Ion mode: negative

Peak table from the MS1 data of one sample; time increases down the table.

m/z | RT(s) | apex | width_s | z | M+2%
233.155 | 683 | 5.7e4 | 38 | - | -
230.987 | 683 | 5.2e4 | 9 | - | -
321.028 | 683 | 4.5e4 | 6 | - | -
241.012 | 684 | 3.6e5 | 11 | - | -
405.041 | 684 | 1.0e5 | 12 | - | -
158.010 | 685 | 5.2e5 | 13 | - | -
429.088 | 685 | 1.9e5 | 12 | - | -
132.025 | 685 | 1.8e5 | 12 | - | -
310.989 | 685 | 1.2e5 | 36 | - | -
158.023 | 685 | 8.6e4 | 10 | - | -
154.012 | 685 | 8.0e4 | 6 | - | -
501.000 | 685 | 6.5e4 | 15 | - | -
230.000 | 685 | 6.1e4 | 5 | - | -
460.004 | 685 | 5.3e4 | 30 | - | -
317.032 | 685 | 5.0e4 | 4 | - | -
309.993 | 685 | 4.0e4 | 12 | - | -
364.042 | 686 | 1.4e5 | 14 | - | -
424.050 | 686 | 4.5e4 | 10 | - | -
135.039 | 686 | 3.6e5 | 7 | - | -
134.035 | 686 | 2.1e5 | 10 | - | -
422.800 | 686 | 1.7e5 | 15 | - | -
422.057 | 686 | 1.6e5 | 18 | - | -
135.047 | 686 | 1.2e5 | 12 | - | -
465.090 | 686 | 9.0e4 | 33 | - | -
557.081 | 686 | 8.3e4 | 9 | - | -
256.237 | 686 | 8.1e4 | 17 | - | -
426.084 | 686 | 7.0e4 | 5 | - | -
131.991 | 686 | 6.4e4 | 10 | - | -
117.015 | 686 | 5.5e4 | 7 | - | -
385.009 | 686 | 5.0e4 | 27 | - | -
391.045 | 686 | 4.6e4 | 4 | - | -
655.086 | 686 | 4.1e4 | 6 | - | -
474.976 | 687 | 6.1e4 | 23 | - | -
422.776 | 688 | 5.4e4 | 4 | - | -
254.990 | 688 | 5.0e4 | 6 | - | -
350.042 | 689 | 3.6e5 | 33 | - | -
459.001 | 689 | 2.9e5 | 37 | - | -
341.074 | 689 | 1.7e5 | 15 | 1 | -
166.055 | 689 | 1.6e5 | 16 | - | -
135.013 | 689 | 1.5e5 | 9 | - | -
130.087 | 689 | 1.1e5 | 49 | - | -
432.091 | 689 | 9.0e4 | 14 | - | -
439.022 | 689 | 5.5e4 | 39 | - | -
422.960 | 689 | 5.0e4 | 3 | - | -
479.109 | 689 | 4.3e4 | 6 | - | -
285.073 | 691 | 2.2e5 | 12 | 1 | -
533.087 | 691 | 1.1e5 | 13 | - | -
421.043 | 691 | 9.1e4 | 18 | - | -
138.038 | 691 | 6.6e4 | 13 | - | -
280.984 | 691 | 4.7e4 | 6 | - | -
307.021 | 691 | 4.4e4 | 3 | - | -
346.948 | 691 | 3.9e4 | 4 | - | -
470.060 | 692 | 5.1e4 | 15 | - | -
423.255 | 692 | 2.1e5 | 15 | 1 | -
95.980 | 692 | 1.4e5 | 425 | - | -
129.056 | 692 | 1.3e5 | 203 | - | -
157.087 | 692 | 8.6e4 | 307 | - | -
230.000 | 692 | 6.9e4 | 3 | - | -
408.033 | 692 | 6.8e4 | 41 | - | -
423.113 | 692 | 6.5e4 | 6 | - | -
404.006 | 692 | 6.2e4 | 12 | - | -
349.055 | 692 | 5.3e4 | 13 | - | -
421.990 | 692 | 4.3e4 | 7 | - | -
441.070 | 692 | 4.1e4 | 14 | - | -
667.026 | 693 | 1.9e5 | 24 | - | -
184.986 | 693 | 1.6e5 | 18 | - | -
135.016 | 693 | 1.2e5 | 9 | - | -
511.106 | 693 | 9.8e4 | 9 | - | -
275.089 | 693 | 4.3e4 | 10 | - | -
307.080 | 693 | 4.0e4 | 9 | - | -
71.014 | 695 | 2.9e5 | 9 | - | -
423.263 | 695 | 1.2e5 | 4 | - | -
135.039 | 695 | 1.1e5 | 18 | - | -
171.140 | 695 | 1.1e5 | 380 | - | -
115.040 | 695 | 1.0e5 | 58 | - | -
161.046 | 695 | 1.0e5 | 14 | - | -
78.959 | 695 | 1.0e5 | 9 | - | -
101.005 | 695 | 7.9e4 | 12 | - | -
403.009 | 695 | 7.1e4 | 12 | - | -
263.022 | 695 | 5.5e4 | 14 | - | -
154.015 | 695 | 4.9e4 | 6 | - | -
553.085 | 695 | 4.6e4 | 3 | - | -
645.043 | 695 | 4.4e4 | 15 | - | -
303.017 | 695 | 4.2e4 | 3 | - | -
87.009 | 696 | 4.0e5 | 11 | - | -
131.035 | 696 | 1.6e5 | 205 | - | -
72.993 | 696 | 1.1e5 | 12 | - | -
207.025 | 696 | 9.7e4 | 12 | - | -
402.012 | 696 | 9.3e4 | 15 | - | -
112.999 | 696 | 7.3e4 | 115 | - | -
118.023 | 696 | 6.2e4 | 20 | - | -
207.094 | 696 | 6.0e4 | 14 | - | -
144.031 | 696 | 4.9e4 | 103 | - | -
334.011 | 698 | 3.3e5 | 12 | - | -
136.035 | 698 | 1.4e5 | 6 | - | -
445.005 | 698 | 9.2e4 | 20 | - | -
84.009 | 698 | 8.0e4 | 186 | - | -
114.056 | 698 | 6.1e4 | 89 | - | -
109.041 | 698 | 5.0e4 | 408 | - | -
438.009 | 698 | 4.6e4 | 12 | - | -
